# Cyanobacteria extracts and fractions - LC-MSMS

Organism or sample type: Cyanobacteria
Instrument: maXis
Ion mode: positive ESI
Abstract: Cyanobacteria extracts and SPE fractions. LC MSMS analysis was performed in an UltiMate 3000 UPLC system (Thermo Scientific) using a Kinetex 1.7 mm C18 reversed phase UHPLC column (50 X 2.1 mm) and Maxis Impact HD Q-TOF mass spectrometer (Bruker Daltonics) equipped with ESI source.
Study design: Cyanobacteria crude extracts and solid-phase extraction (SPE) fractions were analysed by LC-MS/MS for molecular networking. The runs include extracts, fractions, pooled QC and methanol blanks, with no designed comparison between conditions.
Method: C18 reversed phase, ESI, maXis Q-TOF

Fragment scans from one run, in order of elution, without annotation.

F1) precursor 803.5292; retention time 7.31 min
85.070: 1, 116.026: 4, 172.095: 50, 173.097: 4, 174.089: 1, 257.229: 1, 395.251: 2, 397.262: 1, 399.186: 25, 400.187: 3, 400.277: 2, 401.180: 2, 428.272: 1, 430.302: 100, 431.305: 21, 432.303: 3, 743.385: 1, 761.395: 2, 800.542: 2, 800.607: 1, 801.044: 1, 801.413: 1, 801.543: 5, 801.605: 2, 803.528: 75

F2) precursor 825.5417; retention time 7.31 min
116.025: 2, 172.096: 13, 173.096: 4, 257.230: 2, 336.188: 3, 353.262: 2, 415.180: 86, 416.183: 16, 417.179: 13, 417.295: 5, 418.290: 3, 419.175: 3, 420.323: 7, 421.282: 4, 421.326: 5, 430.305: 19, 431.308: 6, 433.280: 2, 681.418: 4, 682.415: 5, 687.294: 2, 822.388: 3, 822.512: 5, 823.062: 4, 823.216: 3, 823.478: 7, 823.542: 6, 825.540: 100

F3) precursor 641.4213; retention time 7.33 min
109.074: 28, 119.060: 5, 135.057: 7, 147.057: 8, 149.073: 20, 157.079: 7, 159.059: 9, 171.096: 6, 173.075: 7, 173.113: 7, 179.087: 6, 197.113: 5, 199.128: 6, 209.115: 5, 215.126: 14, 221.116: 6, 411.259: 5, 534.255: 5, 550.256: 9, 551.258: 49, 552.264: 25, 553.270: 6, 595.254: 10, 596.258: 100, 597.260: 28, 598.266: 5, 638.305: 94, 639.306: 39

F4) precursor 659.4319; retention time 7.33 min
105.043: 13, 109.074: 100, 119.059: 17, 131.061: 12, 133.077: 17, 135.056: 24, 143.060: 14, 145.077: 15, 147.057: 31, 149.073: 22, 157.080: 34, 159.058: 12, 159.095: 13, 161.076: 25, 169.081: 13, 171.096: 23, 173.111: 20, 183.097: 13, 185.112: 13, 195.098: 16, 197.114: 21, 199.129: 16, 209.115: 13, 213.111: 25, 221.117: 12, 263.166: 13, 275.166: 15, 659.429: 23

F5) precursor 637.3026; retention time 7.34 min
109.074: 1, 149.073: 1, 463.207: 2, 477.225: 3, 478.231: 3, 500.218: 1, 503.241: 1, 507.270: 1, 533.252: 5, 534.256: 2, 535.235: 1, 536.238: 3, 537.244: 1, 549.249: 2, 550.255: 42, 551.260: 29, 552.265: 8, 553.268: 1, 595.254: 99, 596.258: 42, 597.259: 7, 598.263: 1, 635.248: 1, 635.424: 1, 637.302: 100

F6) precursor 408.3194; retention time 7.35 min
67.021: 3, 79.023: 4, 81.039: 8, 91.024: 5, 93.041: 7, 95.057: 5, 105.042: 100, 106.046: 10, 107.058: 9, 109.073: 3, 119.059: 8, 121.076: 6, 122.070: 11, 129.045: 3, 131.061: 4, 133.076: 11, 135.092: 4, 147.093: 7, 148.055: 10, 149.111: 3, 163.126: 3, 171.094: 4, 185.113: 3, 189.144: 5, 190.104: 5, 203.160: 4, 204.121: 6, 287.223: 4

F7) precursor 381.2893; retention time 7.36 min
81.040: 3, 95.055: 4, 105.017: 4, 105.043: 100, 122.070: 31, 145.078: 3, 147.093: 4, 148.052: 9, 148.990: 3, 161.112: 6, 169.066: 3, 177.108: 3, 204.119: 3, 313.181: 4, 323.211: 6, 338.362: 3, 381.289: 12

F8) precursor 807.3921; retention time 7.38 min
116.027: 8, 172.095: 27, 173.098: 3, 174.092: 1, 243.058: 1, 300.131: 2, 415.182: 100, 416.184: 25, 417.179: 14, 418.181: 2

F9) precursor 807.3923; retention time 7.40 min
116.027: 10, 172.095: 36, 173.098: 4, 174.090: 2, 243.055: 2, 300.132: 3, 415.182: 100, 416.185: 25, 417.179: 13, 418.184: 2

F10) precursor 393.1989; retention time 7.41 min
86.066: 3, 89.012: 9, 106.046: 3, 116.026: 90, 117.028: 14, 118.025: 6, 128.118: 10, 129.124: 3, 130.043: 3, 147.094: 3, 148.003: 7, 156.116: 4, 156.989: 3, 172.095: 100, 173.097: 11, 174.091: 9, 204.070: 63, 205.075: 6, 206.068: 8, 207.059: 3, 236.044: 5, 271.151: 3

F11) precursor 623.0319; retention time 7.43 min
289.930: 5, 291.926: 4, 329.948: 4, 331.943: 10, 351.951: 7, 393.965: 20, 395.961: 4, 413.970: 12, 415.966: 12, 455.984: 16, 457.979: 5, 475.988: 20, 477.985: 31, 478.981: 4, 540.004: 82, 541.005: 9, 558.015: 27, 623.032: 100

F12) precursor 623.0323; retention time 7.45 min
287.934: 4, 289.931: 6, 290.915: 4, 291.926: 4, 331.943: 9, 351.951: 8, 353.945: 4, 393.963: 20, 413.971: 13, 415.966: 11, 455.982: 18, 457.979: 5, 475.988: 16, 477.984: 33, 478.983: 4, 540.004: 85, 541.005: 9, 558.014: 27, 621.389: 4, 623.032: 100

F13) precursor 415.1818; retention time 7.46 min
105.043: 4, 116.026: 98, 117.029: 6, 119.059: 6, 146.134: 8, 172.094: 100, 173.098: 12, 174.088: 6, 204.070: 6, 210.073: 9, 243.056: 8, 413.318: 4, 415.180: 35

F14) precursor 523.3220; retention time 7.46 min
105.041: 2, 116.027: 2, 121.074: 3, 135.086: 2, 156.116: 2, 159.043: 2, 181.025: 4, 184.055: 2, 184.868: 3, 247.231: 2, 265.239: 4, 270.267: 3, 298.260: 2, 305.237: 2, 365.257: 13, 366.267: 3, 367.259: 3, 381.294: 15, 382.294: 3, 403.275: 14, 404.272: 3, 463.298: 57, 464.298: 17, 465.260: 2, 465.306: 5, 520.336: 2, 521.320: 3, 523.321: 100

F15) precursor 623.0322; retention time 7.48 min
125.966: 4, 287.936: 4, 289.930: 5, 290.914: 4, 292.912: 4, 331.943: 11, 351.952: 7, 353.946: 4, 373.954: 4, 393.964: 19, 413.970: 11, 415.967: 14, 455.982: 16, 457.980: 5, 475.989: 21, 477.986: 35, 540.004: 88, 541.005: 9, 558.015: 29, 559.017: 5, 623.032: 100

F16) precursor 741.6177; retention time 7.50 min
116.045: 8, 157.070: 3, 200.934: 3, 249.176: 2, 279.217: 2, 335.217: 2, 380.310: 44, 381.309: 10, 439.381: 9, 440.389: 3, 539.251: 2, 614.254: 5, 615.258: 2, 617.241: 3, 617.279: 3, 629.435: 2, 645.267: 11, 646.284: 3, 655.353: 4, 677.292: 8, 678.295: 6, 705.414: 2, 709.317: 3, 710.330: 6, 711.346: 3, 738.435: 4, 739.308: 2, 741.618: 100

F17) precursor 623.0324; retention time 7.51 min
269.924: 4, 289.931: 6, 331.944: 9, 351.950: 7, 393.963: 17, 413.972: 13, 415.967: 11, 455.983: 17, 457.977: 6, 475.988: 17, 477.985: 31, 478.983: 4, 540.004: 77, 541.007: 9, 558.014: 24, 623.031: 100

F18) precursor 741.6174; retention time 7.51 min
116.044: 8, 161.113: 3, 200.935: 3, 265.240: 9, 380.309: 50, 381.313: 17, 439.383: 9, 479.236: 3, 498.201: 3, 528.199: 3, 585.227: 3, 618.249: 5, 623.325: 4, 634.318: 3, 635.323: 4, 645.272: 11, 647.280: 3, 655.349: 3, 677.297: 18, 678.313: 5, 679.302: 3, 709.321: 4, 710.336: 6, 711.336: 7, 738.462: 6, 738.571: 3, 739.443: 3, 741.618: 100

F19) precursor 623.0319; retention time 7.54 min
269.925: 4, 289.930: 5, 329.948: 5, 331.944: 12, 351.951: 8, 393.963: 20, 395.959: 5, 413.971: 12, 415.966: 12, 455.984: 18, 457.977: 5, 475.990: 18, 477.985: 34, 540.004: 83, 541.007: 8, 558.014: 27, 623.032: 100

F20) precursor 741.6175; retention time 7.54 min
71.018: 2, 116.045: 5, 128.932: 2, 135.094: 2, 184.868: 2, 252.133: 2, 380.307: 37, 381.311: 9, 398.327: 2, 439.383: 7, 440.379: 3, 530.207: 2, 586.213: 2, 628.270: 4, 646.270: 2, 659.283: 4, 660.307: 2, 677.286: 4, 679.302: 2, 691.318: 9, 692.312: 5, 710.327: 3, 711.330: 3, 738.496: 4, 738.572: 6, 739.461: 2, 739.572: 3, 741.619: 100

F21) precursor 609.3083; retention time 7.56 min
184.866: 4, 200.931: 7, 253.146: 3, 320.852: 3, 435.212: 5, 450.246: 4, 476.219: 6, 477.219: 5, 477.269: 4, 479.238: 2, 494.261: 3, 495.275: 4, 521.263: 3, 522.261: 7, 523.265: 12, 524.274: 4, 538.263: 7, 539.264: 11, 540.268: 3, 549.248: 49, 550.252: 35, 551.257: 11, 567.265: 2, 581.314: 6, 606.390: 5, 606.428: 3, 606.911: 3, 609.307: 100

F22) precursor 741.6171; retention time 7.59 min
71.018: 2, 116.045: 7, 184.872: 2, 200.931: 3, 203.157: 2, 262.107: 2, 284.799: 3, 310.876: 2, 334.298: 2, 346.778: 3, 380.308: 46, 381.311: 18, 437.198: 2, 439.388: 9, 498.332: 3, 738.492: 2, 741.615: 100

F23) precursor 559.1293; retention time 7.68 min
158.942: 7, 184.870: 4, 216.904: 5, 226.933: 6, 252.860: 4, 284.800: 6, 488.213: 5, 503.238: 100, 504.239: 16, 507.220: 5, 507.269: 4, 519.288: 4, 531.241: 39, 532.244: 6, 556.404: 4, 559.124: 13

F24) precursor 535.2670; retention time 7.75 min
107.941: 2, 164.900: 2, 184.871: 8, 262.238: 3, 282.261: 4, 285.001: 4, 299.296: 2, 433.197: 2, 434.243: 2, 435.253: 6, 447.219: 5, 461.243: 3, 463.289: 2, 506.235: 3, 507.270: 12, 508.279: 4, 532.483: 2, 533.250: 5, 535.268: 100

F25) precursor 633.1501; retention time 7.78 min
223.047: 2, 225.047: 1, 284.997: 1, 286.994: 1, 299.054: 1, 300.047: 1, 346.776: 1, 355.062: 1, 356.062: 1, 357.058: 3, 358.061: 1, 431.081: 1, 497.192: 1, 546.221: 1, 631.190: 1, 633.149: 100

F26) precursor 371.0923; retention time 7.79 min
73.015: 26, 91.030: 8, 149.023: 12, 151.000: 7, 167.034: 7, 169.013: 6, 184.869: 16, 225.028: 5, 250.954: 8, 265.006: 7, 266.985: 70, 267.987: 8, 268.962: 24, 269.975: 4, 280.973: 4, 281.035: 20, 283.019: 17, 284.997: 100, 285.996: 22, 286.994: 13, 299.049: 37, 300.052: 12, 301.045: 9, 303.010: 17, 305.009: 4, 355.061: 7, 356.061: 4

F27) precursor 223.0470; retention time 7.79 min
73.014: 9, 132.989: 5, 152.979: 4, 169.015: 6, 180.959: 4, 189.000: 4, 190.982: 79, 191.983: 5, 196.955: 4, 207.014: 100, 208.014: 13, 208.994: 69, 209.995: 15, 210.993: 9, 212.986: 3

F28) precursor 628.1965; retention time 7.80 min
73.015: 5, 149.023: 5, 167.035: 4, 207.014: 6, 223.047: 46, 224.049: 8, 225.027: 21, 226.031: 4, 266.985: 12, 268.981: 4, 281.039: 15, 284.997: 35, 285.998: 8, 297.071: 7, 299.049: 32, 300.050: 10, 301.048: 5, 341.008: 6, 355.060: 100, 356.062: 34, 357.057: 17, 359.020: 21, 360.019: 4, 371.093: 21, 372.096: 7, 373.080: 5, 429.084: 7, 430.082: 5

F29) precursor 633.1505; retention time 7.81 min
223.048: 1, 224.046: 1, 225.044: 1, 227.025: 1, 284.997: 1, 286.995: 1, 299.051: 1, 300.052: 1, 301.046: 1, 355.060: 2, 356.060: 1, 357.060: 3, 358.061: 1, 361.016: 1, 373.087: 1, 633.150: 100

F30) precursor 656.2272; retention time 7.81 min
91.028: 13, 149.024: 9, 167.032: 8, 184.871: 9, 211.004: 15, 223.048: 50, 224.050: 16, 225.026: 8, 225.050: 8, 266.988: 17, 281.040: 24, 284.999: 17, 285.994: 8, 299.048: 22, 355.062: 100, 356.062: 39, 357.064: 28, 359.020: 30, 360.017: 10, 371.094: 42, 372.090: 10, 373.090: 8, 429.077: 19, 467.096: 12, 468.100: 14, 469.089: 8, 541.122: 9, 543.117: 10

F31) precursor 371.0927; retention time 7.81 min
73.015: 24, 91.028: 6, 149.023: 14, 150.999: 2, 167.034: 8, 169.014: 4, 225.026: 4, 250.952: 4, 265.006: 7, 266.985: 57, 267.985: 8, 268.966: 27, 269.966: 11, 270.964: 3, 281.039: 19, 282.041: 3, 283.017: 12, 284.018: 3, 284.997: 100, 285.996: 21, 286.993: 15, 299.049: 45, 300.048: 8, 301.046: 5, 303.009: 6, 339.033: 2, 355.056: 7, 356.063: 2

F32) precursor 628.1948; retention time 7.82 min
73.015: 6, 167.034: 7, 207.014: 5, 223.047: 51, 224.048: 11, 225.027: 25, 226.027: 5, 266.985: 11, 281.038: 15, 284.997: 43, 285.998: 8, 286.994: 6, 297.071: 7, 299.051: 47, 300.050: 11, 301.047: 6, 303.008: 5, 341.009: 8, 355.061: 100, 356.061: 37, 357.060: 20, 359.019: 26, 360.020: 6, 371.093: 19, 372.093: 7, 373.083: 6, 429.082: 11, 430.080: 5

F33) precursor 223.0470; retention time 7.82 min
73.016: 3, 114.928: 1, 132.988: 4, 151.002: 5, 155.954: 5, 162.947: 4, 164.964: 2, 169.013: 7, 170.993: 1, 180.960: 4, 182.975: 2, 184.061: 2, 188.965: 2, 189.005: 3, 190.982: 63, 191.983: 9, 192.980: 4, 196.959: 4, 198.972: 3, 207.015: 86, 208.015: 9, 208.994: 100, 209.996: 18, 210.990: 6, 214.968: 3

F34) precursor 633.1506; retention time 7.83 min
223.047: 1, 224.046: 1, 225.041: 1, 226.029: 1, 282.038: 1, 286.993: 1, 299.050: 1, 300.049: 1, 301.048: 1, 355.060: 1, 356.066: 1, 357.060: 2, 467.348: 1, 546.229: 1, 633.150: 100

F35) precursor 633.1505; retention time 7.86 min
90.948: 2, 158.939: 1, 182.874: 1, 184.870: 2, 226.857: 2, 227.021: 1, 284.805: 1, 285.992: 1, 286.992: 1, 294.855: 2, 356.051: 1, 357.056: 2, 360.021: 1, 371.107: 1, 447.706: 1, 485.192: 1, 489.330: 1, 499.222: 2, 500.222: 1, 501.225: 1, 502.237: 2, 546.224: 2, 547.232: 1, 548.238: 2, 629.906: 1, 631.429: 1, 633.151: 100

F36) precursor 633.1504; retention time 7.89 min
149.022: 1, 158.940: 2, 184.869: 6, 223.047: 2, 294.850: 2, 299.052: 2, 301.050: 3, 355.062: 3, 356.060: 2, 357.060: 2, 358.061: 1, 362.836: 2, 373.087: 1, 497.199: 2, 498.200: 3, 500.211: 3, 501.226: 3, 546.223: 3, 547.239: 4, 548.245: 4, 630.433: 2, 633.152: 100

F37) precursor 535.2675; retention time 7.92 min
184.866: 2, 223.045: 2, 242.286: 1, 256.248: 3, 262.239: 6, 280.254: 1, 281.285: 2, 282.270: 2, 284.988: 1, 309.092: 2, 359.280: 3, 359.775: 3, 368.284: 1, 368.783: 3, 433.196: 3, 434.239: 4, 435.249: 6, 447.212: 8, 448.210: 2, 462.235: 2, 463.278: 2, 506.228: 3, 507.273: 14, 508.272: 2, 533.250: 2, 533.315: 2, 533.376: 5, 535.268: 100

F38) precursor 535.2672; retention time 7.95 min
184.870: 11, 262.238: 8, 263.244: 3, 264.252: 3, 282.268: 7, 284.995: 2, 339.182: 3, 433.194: 2, 435.251: 4, 436.256: 4, 447.213: 8, 506.230: 6, 507.269: 12, 508.281: 4, 532.337: 3, 533.257: 5, 535.267: 100

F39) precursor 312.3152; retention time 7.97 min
86.069: 5, 88.045: 12, 97.071: 6, 102.064: 6, 129.044: 5, 184.868: 12, 186.168: 6, 218.848: 5, 268.291: 12, 312.315: 100

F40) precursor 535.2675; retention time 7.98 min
184.869: 18, 185.869: 5, 280.248: 3, 282.265: 12, 282.812: 3, 284.801: 4, 299.294: 5, 347.782: 3, 355.059: 3, 407.125: 3, 435.246: 9, 447.209: 7, 461.255: 3, 506.235: 6, 507.272: 7, 508.272: 4, 533.254: 3, 533.414: 3, 535.268: 100

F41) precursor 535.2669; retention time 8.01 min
184.868: 11, 242.841: 3, 262.244: 5, 264.254: 2, 282.268: 7, 284.796: 5, 285.001: 3, 299.054: 3, 393.291: 3, 435.254: 4, 436.252: 3, 447.212: 6, 448.212: 5, 507.273: 15, 508.278: 4, 532.492: 3, 533.337: 2, 535.268: 100

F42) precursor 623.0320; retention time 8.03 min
269.926: 4, 289.930: 4, 331.942: 8, 351.953: 6, 353.947: 6, 393.962: 20, 395.962: 4, 413.970: 14, 415.966: 10, 455.984: 14, 457.981: 6, 475.990: 17, 477.985: 28, 478.981: 5, 540.003: 85, 541.007: 10, 558.017: 27, 623.032: 100

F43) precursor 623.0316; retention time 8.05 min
289.930: 5, 331.944: 10, 351.950: 6, 353.948: 5, 393.963: 20, 413.970: 11, 415.966: 12, 455.980: 13, 457.981: 5, 475.990: 15, 477.984: 32, 540.004: 85, 541.008: 9, 558.013: 23, 623.032: 100

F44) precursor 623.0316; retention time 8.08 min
125.966: 4, 289.930: 6, 290.915: 4, 291.926: 4, 331.944: 13, 351.950: 5, 353.946: 5, 393.964: 20, 413.971: 11, 415.966: 11, 455.982: 18, 457.977: 6, 475.989: 20, 477.985: 33, 540.004: 85, 541.004: 8, 558.015: 29, 559.017: 4, 623.032: 100

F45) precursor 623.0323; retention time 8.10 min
287.934: 5, 289.930: 5, 329.949: 4, 331.945: 12, 351.952: 6, 353.948: 6, 373.956: 4, 393.964: 20, 413.970: 12, 415.967: 10, 455.982: 17, 457.975: 5, 475.989: 23, 477.985: 28, 478.983: 4, 540.004: 90, 541.007: 10, 558.014: 28, 559.018: 4, 623.032: 100

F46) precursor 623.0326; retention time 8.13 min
289.930: 7, 329.948: 4, 331.943: 10, 351.950: 6, 353.946: 4, 373.956: 4, 393.963: 17, 395.960: 5, 413.971: 11, 415.965: 12, 455.982: 16, 457.977: 6, 475.989: 20, 477.986: 30, 540.005: 77, 541.005: 8, 558.015: 25, 559.018: 4, 623.031: 100

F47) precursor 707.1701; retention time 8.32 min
80.917: 1, 184.870: 1, 200.937: 1, 223.045: 1, 242.838: 1, 284.797: 1, 287.002: 1, 301.049: 1, 355.059: 1, 356.062: 2, 357.059: 2, 359.022: 1, 371.096: 1, 447.713: 1, 707.171: 100

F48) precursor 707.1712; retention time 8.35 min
223.047: 1, 225.042: 1, 284.996: 1, 299.049: 1, 300.051: 1, 301.047: 1, 355.060: 2, 356.061: 2, 357.060: 3, 358.061: 1, 359.021: 1, 360.019: 1, 361.018: 1, 373.091: 1, 431.083: 1, 707.171: 100

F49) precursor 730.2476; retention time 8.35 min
167.035: 10, 211.002: 18, 223.045: 26, 224.047: 13, 239.080: 12, 285.020: 32, 286.022: 11, 297.072: 13, 299.053: 19, 300.050: 13, 341.011: 15, 355.063: 100, 356.060: 38, 357.057: 15, 359.020: 29, 360.015: 18, 361.015: 15, 371.094: 21, 372.091: 12, 429.082: 51, 430.084: 20, 431.078: 17, 445.111: 22, 467.098: 97, 468.097: 35, 541.116: 41, 542.115: 27, 543.118: 14

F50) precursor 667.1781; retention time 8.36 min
73.015: 8, 147.043: 9, 149.022: 21, 167.034: 19, 207.014: 5, 221.067: 12, 225.026: 25, 239.080: 24, 240.081: 6, 266.986: 7, 281.038: 6, 284.998: 18, 299.050: 15, 300.051: 5, 341.008: 37, 342.008: 11, 343.003: 8, 355.060: 29, 356.062: 8, 357.058: 6, 359.020: 100, 360.020: 34, 361.017: 18, 400.977: 4, 418.990: 6, 429.082: 25, 430.083: 13, 431.080: 7

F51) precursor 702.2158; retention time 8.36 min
73.015: 5, 149.022: 7, 167.035: 6, 223.047: 40, 224.048: 8, 225.026: 17, 266.984: 8, 281.039: 14, 284.997: 26, 285.998: 7, 297.071: 9, 299.050: 45, 300.051: 12, 301.048: 7, 341.008: 17, 355.061: 100, 356.061: 37, 357.059: 18, 359.019: 36, 360.021: 12, 361.018: 7, 371.093: 27, 372.094: 8, 373.081: 6, 429.083: 24, 430.084: 10, 431.081: 6, 445.114: 6
